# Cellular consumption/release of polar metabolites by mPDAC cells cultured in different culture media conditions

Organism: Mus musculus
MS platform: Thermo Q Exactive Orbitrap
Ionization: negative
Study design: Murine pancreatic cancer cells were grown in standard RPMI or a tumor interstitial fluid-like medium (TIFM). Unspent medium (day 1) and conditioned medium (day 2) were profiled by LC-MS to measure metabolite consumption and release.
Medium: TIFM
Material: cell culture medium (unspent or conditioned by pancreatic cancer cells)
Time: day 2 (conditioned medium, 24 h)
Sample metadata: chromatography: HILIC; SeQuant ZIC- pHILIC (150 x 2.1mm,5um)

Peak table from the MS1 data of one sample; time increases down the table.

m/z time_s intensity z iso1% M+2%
334.102 669 6.3e4 - - -
259.973 669 6.1e4 - - -
284.950 669 6.1e4 - - -
352.113 669 4.6e4 - - -
244.966 669 4.0e4 - - -
245.032 669 4.0e4 - - -
297.958 669 3.3e4 - - -
158.945 669 3.0e4 - - -
209.069 669 2.4e4 - - -
336.997 669 2.4e4 - - -
311.171 669 2.2e4 - - -
314.883 670 2.4e5 - - -
272.926 670 1.3e5 - - -
332.893 670 9.3e4 - - -
255.915 670 4.7e4 - - -
357.950 670 4.6e4 - - -
574.966 670 3.7e4 - - -
96.959 670 3.4e4 - - -
256.912 670 3.0e4 - - -
596.948 670 2.6e4 - - -
553.741 670 2.5e4 - - -
352.893 671 2.1e5 - - -
194.938 671 1.0e5 - - -
394.850 671 1.0e5 - - -
335.968 671 9.4e4 - - -
450.090 671 4.1e4 - - -
412.860 671 3.6e4 - - -
455.928 671 3.3e4 - - -
672.945 671 2.9e4 - - -
84.012 671 2.7e4 - - -
555.869 671 2.4e4 - - -
96.967 673 1.6e5 - - -
424.969 673 1.2e5 - - -
96.979 673 1.0e5 - - -
651.885 673 4.8e4 - - -
474.816 673 3.6e4 - - -
553.906 673 3.1e4 - - -
432.079 673 3.1e4 - - -
194.998 673 2.4e4 - - -
96.966 674 1.1e5 - - -
531.923 674 1.0e5 - - -
201.978 674 8.7e4 - - -
433.946 674 7.6e4 - - -
96.980 674 3.9e4 - - -
135.946 674 3.7e4 - - -
176.945 674 3.7e4 - - -
749.864 674 2.8e4 - - -
847.842 674 2.3e4 - - -
279.024 674 2.0e4 - - -
103.005 675 2.4e5 - - -
118.953 675 2.0e5 - - -
216.930 675 1.7e5 - - -
414.849 675 1.4e5 - - -
629.903 675 1.0e5 - - -
140.978 675 9.2e4 - - -
200.945 675 8.0e4 - - -
727.881 675 4.4e4 - - -
178.942 675 3.5e4 - - -
73.233 675 2.1e4 - - -
586.859 676 9.4e4 - - -
136.951 676 4.1e4 - - -
260.912 676 2.3e4 - - -
653.848 676 2.1e4 - - -
334.985 676 2.0e4 - - -
392.908 677 5.2e4 - - -
158.927 677 4.8e4 - - -
278.923 677 3.5e4 - - -
167.004 677 2.9e4 - - -
106.014 677 2.7e4 - - -
96.973 679 1.6e5 - - -
432.860 679 1.6e5 - - -
96.975 679 9.8e4 - - -
180.953 679 9.1e4 - - -
684.839 679 3.9e4 - - -
804.798 679 3.0e4 - - -
136.025 680 2.4e5 - - -
168.992 680 1.1e5 - - -
608.842 680 1.0e5 - - -
706.821 680 7.2e4 - - -
77.015 680 6.3e4 - - -
266.970 680 5.3e4 - - -
96.962 680 4.2e4 - - -
496.867 680 3.8e4 - - -
212.892 680 3.6e4 - - -
828.743 680 2.7e4 - - -
328.971 681 1.4e5 - - -
454.980 681 6.1e4 - - -
632.788 681 5.6e4 - - -
326.063 681 4.4e4 - - -
458.857 681 3.5e4 - - -
556.835 681 2.5e4 - - -
85.189 681 2.0e4 - - -
510.863 682 1.7e5 - - -
238.979 682 1.1e5 - - -
136.963 682 8.4e4 - - -
132.991 682 5.8e4 - - -
630.824 682 5.2e4 - - -
553.699 682 4.6e4 - - -
534.808 682 4.2e4 - - -
237.982 682 3.6e4 - - -
